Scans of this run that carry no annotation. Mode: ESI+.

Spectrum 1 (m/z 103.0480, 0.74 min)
84.9569|100%  95.0481|62%

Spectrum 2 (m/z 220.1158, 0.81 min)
88.0167|7%  90.0542|27%  95.0417|6%  104.0760|8%  110.0939|5%  115.0067|4%  115.0568|5%  124.0795|9%  130.0923|8%  137.0730|4%  142.0824|10%  149.0082|7%  160.0964|4%  167.0290|8%  174.1304|4%  174.9827|5%  184.0957|15%  187.0520|10%  187.0782|6%  195.9984|8%  197.9557|6%  198.0057|10%  199.0368|7%  200.9471|6%  202.1015|18%  203.1072|5%  208.9782|6%  213.9653|6%  220.1150|100%

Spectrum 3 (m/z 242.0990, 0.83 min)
83.0596|11%  113.0569|11%  118.0834|6%  119.0142|11%  131.9704|7%  138.1248|9%  149.0824|12%  153.1027|9%  155.9923|8%  157.0807|13%  175.0305|8%  206.8820|8%  223.0531|12%  223.0814|9%  242.0971|100%

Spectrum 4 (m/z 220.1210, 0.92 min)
90.0542|84%  123.1151|17%  124.0726|20%  139.0149|18%  142.0827|57%  146.0271|20%  149.0364|16%  156.8894|21%  160.9859|14%  175.0285|15%  178.9388|34%  184.0957|18%  193.0579|20%  197.1068|26%  202.0798|23%  202.1079|100%  213.9644|22%  216.9593|20%

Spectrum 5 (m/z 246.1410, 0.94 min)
100.0721|14%  159.0286|23%  164.0449|31%  200.1245|25%  204.8521|21%  213.0308|14%  218.9941|25%  220.0297|32%  221.9378|21%  228.0900|22%  240.0542|27%  246.1410|100%

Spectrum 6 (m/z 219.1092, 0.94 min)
84.9381|9%  90.0540|31%  115.0097|17%  130.9782|11%  131.0654|18%  137.9822|11%  138.1473|16%  145.0624|12%  151.0756|22%  156.0987|9%  158.1157|16%  172.0996|15%  173.9951|17%  184.0955|13%  188.9303|15%  192.9987|14%  196.8730|14%  196.9182|18%  197.0356|10%  200.0379|15%  202.1063|49%  217.1008|100%  217.1406|26%  219.1068|51%

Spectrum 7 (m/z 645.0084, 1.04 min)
205.8652|47%  253.8205|71%  266.9821|62%  404.9305|56%  409.1320|59%  419.9015|68%  422.8429|53%  450.1266|100%  470.9667|53%  479.9792|79%  514.1277|65%  553.5273|53%  573.5245|71%  582.0218|65%  584.0545|47%  585.1615|85%  590.1011|59%  626.2037|62%  641.5033|59%

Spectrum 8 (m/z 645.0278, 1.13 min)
193.0089|56%  259.1017|68%  313.8524|41%  332.6910|76%  364.0621|46%  375.9998|59%  388.7826|41%  392.0727|88%  410.9649|63%  429.0110|56%  449.5212|63%  453.1932|63%  455.9029|49%  474.0459|66%  504.0796|100%  518.0201|46%  552.0723|76%  563.0876|46%  564.1339|68%  574.8538|41%  598.1589|68%  598.9785|54%  615.9894|85%  645.0253|85%

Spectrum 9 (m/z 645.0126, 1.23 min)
124.0385|25%  173.0741|17%  219.1039|17%  260.3260|25%  267.0377|13%  301.1134|21%  339.0130|20%  339.2277|12%  359.2491|25%  398.8146|14%  435.0577|14%  436.9188|14%  472.9120|12%  477.1116|22%  477.8971|20%  507.9330|12%  517.0799|25%  551.4518|18%  559.3307|28%  566.9961|12%  583.7823|19%  608.5526|22%  619.1184|22%  642.5231|15%  645.0092|100%

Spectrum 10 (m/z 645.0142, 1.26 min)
161.0778|33%  249.0538|35%  278.0602|45%  312.0107|33%  322.0289|37%  324.0318|73%  329.8872|30%  361.9230|28%  362.8129|47%  377.1192|27%  445.7626|32%  461.9236|27%  469.4331|28%  532.9349|38%  547.2278|43%  582.9953|32%  586.1165|52%  602.0210|43%  603.0223|32%  645.0137|100%

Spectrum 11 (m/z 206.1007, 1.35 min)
81.0717|3%  110.9722|4%  116.0582|5%  118.0672|12%  130.0507|4%  132.0771|4%  132.8835|5%  141.0547|5%  142.0634|5%  144.0777|9%  145.0833|5%  146.0577|35%  147.0640|5%  160.0935|4%  160.9188|5%  160.9593|5%  164.9622|6%  183.9474|5%  188.0686|100%  189.0717|16%

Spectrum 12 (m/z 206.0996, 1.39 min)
99.0851|6%  115.0519|4%  117.0556|13%  118.0627|25%  132.0816|20%  133.0829|5%  142.0611|8%  143.0748|4%  144.0410|4%  144.0801|27%  145.0811|5%  146.0606|41%  159.0894|15%  170.0617|14%  181.0148|3%  188.0691|100%  189.0718|28%  206.1022|5%

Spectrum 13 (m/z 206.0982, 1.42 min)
118.0631|22%  119.0676|4%  132.0785|14%  142.0629|9%  143.0707|6%  144.0402|6%  144.0780|9%  145.8995|4%  146.0585|49%  150.9467|3%  159.0902|23%  170.0618|12%  171.0593|3%  188.0697|100%  189.0728|13%

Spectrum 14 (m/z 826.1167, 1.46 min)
143.0621|12%  168.0011|6%  188.0704|26%  189.0812|6%  205.0971|9%  206.0660|12%  246.9792|6%  310.0103|6%  381.7437|11%  385.0417|7%  415.4433|7%  473.9927|6%  517.8690|6%  527.7993|7%  540.0011|8%  541.0249|7%  545.8508|7%  618.4447|12%  622.0297|100%  623.0312|6%  632.6450|16%  661.1396|6%  676.2700|12%  685.5880|5%  778.3309|6%

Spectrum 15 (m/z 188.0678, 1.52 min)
118.0577|11%  119.9696|12%  123.0794|11%  128.9516|5%  129.9739|8%  142.0699|12%  143.0762|20%  143.9928|7%  144.0799|15%  146.0605|59%  147.0653|12%  159.0541|6%  159.9697|8%  171.0476|9%  171.0673|13%  188.0715|100%

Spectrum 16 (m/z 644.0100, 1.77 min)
140.9983|6%  296.0280|6%  305.8691|13%  311.9438|4%  316.9477|8%  319.1872|4%  334.1768|7%  356.7918|4%  374.0224|8%  384.0381|6%  390.0822|5%  415.9756|5%  435.9117|7%  452.0484|6%  455.9802|6%  457.9829|6%  464.7723|4%  477.0471|9%  483.2381|6%  484.7317|8%  505.0713|11%  507.3510|9%  512.1780|6%  525.1215|5%  554.4994|4%  572.9023|7%  599.2633|6%  599.9998|6%  601.0424|5%  602.0187|8%  609.2509|5%  612.3922|5%  615.1190|5%  641.0153|4%  641.5117|4%  644.0093|100%

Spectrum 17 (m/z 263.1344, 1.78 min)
129.0693|5%  148.0777|5%  154.9464|3%  158.0054|6%  170.9580|3%  186.0935|4%  203.0520|4%  205.0419|4%  226.0723|6%  228.1154|4%  236.1239|5%  236.8927|4%  244.9376|4%  255.8882|5%  261.1315|100%  263.1344|50%

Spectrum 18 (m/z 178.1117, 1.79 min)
88.0165|100%  91.0532|64%  101.9500|56%  119.0509|53%  150.0113|61%  158.9567|47%

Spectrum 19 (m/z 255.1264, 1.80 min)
89.0582|41%  115.9579|3%  133.0833|32%  151.0949|6%  154.0482|6%  164.0673|3%  204.0896|4%  239.1054|5%  239.1481|100%  240.1505|9%

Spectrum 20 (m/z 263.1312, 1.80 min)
81.0319|3%  185.0200|3%  220.9348|4%  224.2086|3%  261.1281|100%  263.1322|27%

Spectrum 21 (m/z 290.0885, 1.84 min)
109.0970|9%  148.0831|15%  155.0652|11%  159.0229|12%  162.0440|19%  171.0147|11%  174.0552|9%  176.0511|17%  183.1656|9%  189.0379|16%  195.0549|14%  195.9716|9%  206.9984|8%  212.0852|12%  216.0474|15%  225.1197|9%  231.0808|29%  243.0741|12%  243.1514|12%  247.0850|11%  265.0986|20%  273.1465|9%  280.9150|13%  287.3531|12%  288.0835|12%  290.0875|100%

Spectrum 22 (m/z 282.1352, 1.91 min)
79.0102|61%  81.0676|68%  89.0575|43%  101.0609|50%  123.0780|55%  148.0562|75%  149.1303|50%  165.0531|64%  171.0326|50%  177.1288|70%  183.1157|100%  184.1034|57%  193.0658|52%  205.1950|43%  224.0829|75%  235.0272|89%  235.8984|43%  238.0952|82%  263.8957|43%  264.1218|57%  265.1085|68%  270.0869|68%  277.0996|50%

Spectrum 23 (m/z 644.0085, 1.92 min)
156.0722|8%  164.9263|7%  189.0951|9%  243.0612|11%  243.1242|14%  246.9207|10%  251.0018|11%  279.1282|7%  280.9908|9%  372.0486|10%  384.1503|10%  385.0736|7%  439.1119|7%  459.9765|9%  464.1725|9%  489.3182|8%  494.0104|10%  502.5805|10%  503.0902|8%  519.9888|8%  538.0126|8%  552.1243|8%  558.0785|12%  562.8547|7%  566.8228|8%  567.5441|11%  573.2592|8%  576.8325|8%  580.9074|8%  582.0353|9%  583.6561|11%  602.0287|19%  619.0362|8%  630.2849|13%  640.9975|7%  644.0110|100%

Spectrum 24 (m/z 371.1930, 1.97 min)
103.0356|6%  162.0272|6%  171.9502|7%  184.9672|6%  194.0456|9%  194.0871|6%  200.9861|6%  212.9093|8%  220.1292|10%  222.0863|6%  238.1414|9%  240.1205|8%  250.1555|6%  254.9200|7%  259.2279|11%  263.0104|6%  297.2173|10%  306.2281|9%  307.1167|6%  309.1771|8%  311.1682|16%  315.0574|7%  316.9494|6%  329.9999|7%  333.9550|7%  338.0555|7%  338.9898|8%  349.0057|12%  352.8274|7%  356.1463|5%  366.8642|7%  369.1693|6%  371.1936|100%

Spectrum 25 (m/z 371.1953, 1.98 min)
130.0937|6%  133.1027|6%  149.0106|7%  179.1159|6%  182.1175|6%  183.0856|7%  186.0934|9%  194.1289|6%  212.1111|8%  225.1446|10%  229.9224|6%  235.1226|10%  243.1047|7%  245.9280|12%  251.1086|11%  257.1277|8%  277.8728|8%  282.1597|7%  284.1602|10%  290.9008|6%  291.0608|9%  293.1523|6%  294.0738|6%  308.9954|9%  311.1651|10%  313.1675|8%  324.9938|6%  327.1593|8%  328.9517|6%  329.1726|6%  346.8307|6%  348.7235|11%  353.1790|9%  355.9548|6%  357.3142|7%  371.1958|100%

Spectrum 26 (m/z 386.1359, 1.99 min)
87.0413|4%  112.0758|5%  123.0105|4%  140.0473|6%  154.0681|5%  162.9104|5%  169.0257|5%  169.0924|5%  172.1061|6%  179.0880|4%  200.1040|5%  221.1456|5%  226.0427|5%  229.0596|4%  233.1345|4%  233.1635|5%  239.9150|5%  241.0667|5%  247.9274|4%  254.1435|5%  260.1379|4%  272.0685|5%  283.1567|5%  294.0699|4%  300.0679|5%  304.9794|4%  329.6892|5%  340.0700|6%  341.1709|4%  346.9891|4%  352.1010|4%  365.0186|5%  366.1577|4%  368.7432|9%  384.2038|6%  386.1387|100%

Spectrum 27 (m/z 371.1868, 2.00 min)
126.0777|45%  130.0841|50%  132.0706|53%  149.1065|45%  166.0556|44%  174.0822|42%  179.1234|44%  186.1056|53%  193.1137|56%  196.9192|42%  206.0718|45%  210.1110|65%  214.1044|44%  214.8881|45%  215.0726|47%  240.0891|53%  243.9427|50%  246.9240|44%  247.9440|52%  252.1045|44%  255.0570|53%  258.1433|45%  267.9752|45%  268.1245|47%  283.1384|100%  285.0623|44%  288.9461|69%  291.9447|52%  298.1178|44%  322.8422|71%  325.1320|53%  332.9229|47%  338.9980|60%  339.2757|68%  348.0010|53%  348.8439|47%

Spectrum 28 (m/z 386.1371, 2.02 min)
75.0458|9%  84.0779|7%  98.0575|7%  116.0684|7%  130.0887|11%  156.1026|6%  171.0842|5%  180.1027|9%  182.0629|14%  189.0528|6%  190.0673|6%  198.0605|7%  209.1394|8%  219.0566|5%  232.0032|6%  241.0989|6%  245.2245|9%  251.9836|8%  253.0677|8%  255.0545|9%  256.9189|7%  271.1004|6%  276.0680|8%  295.1342|6%  299.1753|7%  299.9128|8%  304.3033|8%  321.1531|7%  339.0767|7%  343.1224|7%  366.1337|6%  368.1027|6%  379.1996|6%  381.0708|7%  384.1673|6%  386.1395|100%

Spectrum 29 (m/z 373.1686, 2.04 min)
116.0675|8%  119.0854|8%  122.0793|9%  135.0225|7%  139.0709|8%  151.9820|11%  164.0803|8%  176.0828|7%  182.1029|8%  196.0821|8%  210.1174|12%  223.1305|8%  228.1126|7%  240.9303|8%  243.1292|9%  246.1102|9%  249.0121|10%  250.0860|8%  252.1102|13%  253.1404|11%  265.1078|10%  266.1407|9%  275.1051|8%  283.1378|19%  284.1353|8%  298.0388|9%  303.9051|12%  304.0686|7%  334.3698|8%  348.0421|8%  348.9953|10%  354.0470|8%  355.1040|8%  371.1423|9%  371.1938|92%  373.1725|100%

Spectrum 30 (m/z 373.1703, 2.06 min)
124.0611|7%  132.0621|20%  137.1358|8%  156.0633|12%  171.9499|9%  172.0914|10%  174.0295|17%  178.0871|9%  180.0991|9%  187.9334|7%  197.0990|7%  212.1048|7%  214.9215|8%  215.0800|6%  215.1171|7%  222.9417|8%  247.0181|10%  248.9247|6%  251.0858|9%  273.1042|7%  281.1575|7%  283.1234|6%  288.9877|6%  298.9914|7%  301.9431|6%  303.1383|7%  317.9500|11%  319.9899|9%  328.9590|6%  329.0038|11%  338.1079|7%  349.0178|23%  371.1931|74%  373.1666|100%

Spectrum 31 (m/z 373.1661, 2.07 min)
109.0293|15%  111.0454|24%  114.0680|20%  128.1175|17%  131.0691|17%  152.9975|18%  180.9443|15%  182.9717|16%  184.0780|17%  194.0399|21%  206.1153|19%  207.0810|16%  210.0084|21%  213.1167|15%  215.9180|37%  225.1293|16%  239.1503|29%  243.9390|25%  245.9468|27%  247.9655|16%  257.9592|24%  271.1394|17%  274.3381|29%  283.1389|56%  303.0224|32%  328.0045|27%  331.9630|22%  332.2234|18%  335.1068|16%  340.0092|24%  341.0946|25%  350.0058|21%  358.0078|17%  359.9953|18%  370.9075|16%  371.1924|100%

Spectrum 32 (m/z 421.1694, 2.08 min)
130.0209|8%  132.0815|10%  137.0170|7%  146.0826|10%  160.1091|7%  165.0560|7%  189.0125|9%  191.9041|8%  199.1051|9%  200.0726|11%  201.1766|9%  205.0131|8%  217.0855|8%  219.0085|8%  224.0076|9%  233.0229|7%  237.0199|8%  237.9263|9%  250.8429|7%  260.0544|8%  262.0212|12%  263.1342|7%  296.1371|9%  303.0564|8%  304.0769|7%  321.1372|8%  324.9446|7%  339.9930|8%  341.0541|8%  344.1154|8%  365.1763|7%  373.2145|13%  379.8930|11%  405.0505|8%  419.1505|16%  421.1678|100%

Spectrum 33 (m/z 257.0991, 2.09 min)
107.0495|9%  126.0621|7%  133.0252|9%  153.9965|8%  196.0925|7%  209.0112|6%  210.0060|10%  217.8659|7%  218.0599|5%  222.9406|8%  229.0220|6%  231.0683|8%  235.0511|12%  238.0260|6%  239.1306|6%  242.0689|8%  250.9344|10%  257.0977|100%

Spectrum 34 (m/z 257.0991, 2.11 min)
109.1060|11%  117.0756|9%  122.0547|10%  139.0326|14%  139.0670|9%  140.0695|16%  153.0170|5%  159.0604|7%  162.0803|13%  166.1166|9%  167.0706|12%  176.0501|7%  188.9973|11%  191.1806|10%  207.1116|8%  216.9472|5%  232.0470|11%  233.0124|13%  235.0885|7%  238.0740|9%  255.1167|7%  257.0976|100%

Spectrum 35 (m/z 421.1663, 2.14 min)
112.0720|7%  134.0877|5%  145.0635|5%  150.0888|5%  159.0096|9%  161.0461|7%  174.0240|7%  188.0376|5%  212.0860|5%  216.0481|8%  220.0512|5%  235.0939|5%  254.1098|5%  255.0320|5%  270.3268|6%  287.1130|6%  305.0914|8%  308.9804|5%  319.1496|5%  320.7147|7%  324.1921|6%  329.8763|5%  335.0947|7%  337.1341|8%  348.1355|5%  348.1733|6%  352.1393|5%  358.1350|5%  358.1887|6%  375.7246|7%  401.2868|5%  403.1537|11%  415.0628|6%  419.1899|8%  419.2253|5%  421.1647|100%

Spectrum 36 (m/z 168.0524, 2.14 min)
84.9604|10%  100.9898|5%  124.9900|6%  125.9849|7%  139.0504|52%  139.0848|9%  141.0467|6%  143.9966|13%  145.0151|4%  146.0418|14%  148.0542|11%  149.9684|6%  150.0143|4%  156.0478|6%  159.0182|4%  162.0069|5%  168.0529|100%

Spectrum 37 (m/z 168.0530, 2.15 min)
84.9575|10%  87.1142|2%  89.0580|3%  115.0050|2%  124.0338|3%  124.9981|2%  125.9852|5%  126.0408|15%  126.9834|2%  127.0013|2%  135.0457|5%  139.0496|22%  139.1815|3%  141.0102|2%  143.9917|3%  144.9627|3%  146.0092|3%  146.0444|5%  148.0510|5%  150.9858|1%  154.9717|2%  157.1457|2%  163.0287|3%  168.0536|100%

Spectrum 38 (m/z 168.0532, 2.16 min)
84.9598|5%  100.9880|1%  108.0336|2%  117.0353|1%  119.0006|1%  121.0880|2%  122.0311|1%  125.9871|7%  126.0415|8%  133.0316|2%  135.0481|2%  139.0501|19%  143.9954|3%  145.0148|1%  146.0156|2%  148.0551|7%  150.9909|1%  151.0275|1%  155.0477|4%  160.0577|1%  162.0068|1%  168.0541|100%

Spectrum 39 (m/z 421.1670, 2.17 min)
84.0804|4%  123.0925|5%  131.0863|4%  133.0617|6%  150.0219|4%  156.9749|4%  166.0174|4%  171.1431|4%  181.0926|5%  186.0891|4%  187.0818|4%  197.0826|4%  203.0265|6%  207.0542|3%  209.1019|4%  212.9206|6%  219.1198|5%  235.1009|6%  243.1002|4%  274.1324|4%  275.1563|6%  283.0512|5%  313.2007|6%  335.0811|6%  337.1889|3%  338.0562|6%  356.1430|7%  358.1792|7%  361.0357|5%  361.1490|6%  374.1076|6%  375.1588|4%  400.2145|8%  403.1477|11%  419.1944|4%  421.1695|100%

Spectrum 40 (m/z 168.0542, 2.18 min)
79.0558|9%  84.9588|11%  85.0470|3%  104.0306|6%  105.0436|2%  107.0868|2%  113.0300|3%  114.9685|3%  117.0377|5%  121.0974|2%  123.1155|2%  126.0406|8%  127.0457|3%  130.0491|4%  139.0525|18%  142.9859|2%  143.9934|2%  145.0163|3%  148.0540|6%  152.9448|5%  155.0409|2%  163.0233|3%  164.0316|5%  168.0529|100%

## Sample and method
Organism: Homo sapiens
Mass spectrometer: maXis impact HD
Method: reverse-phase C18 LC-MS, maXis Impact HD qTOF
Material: stool (fecal swab)
Extract: 90% ethanol-water
Dataset: American Gut Phase 1 - Metabolomics
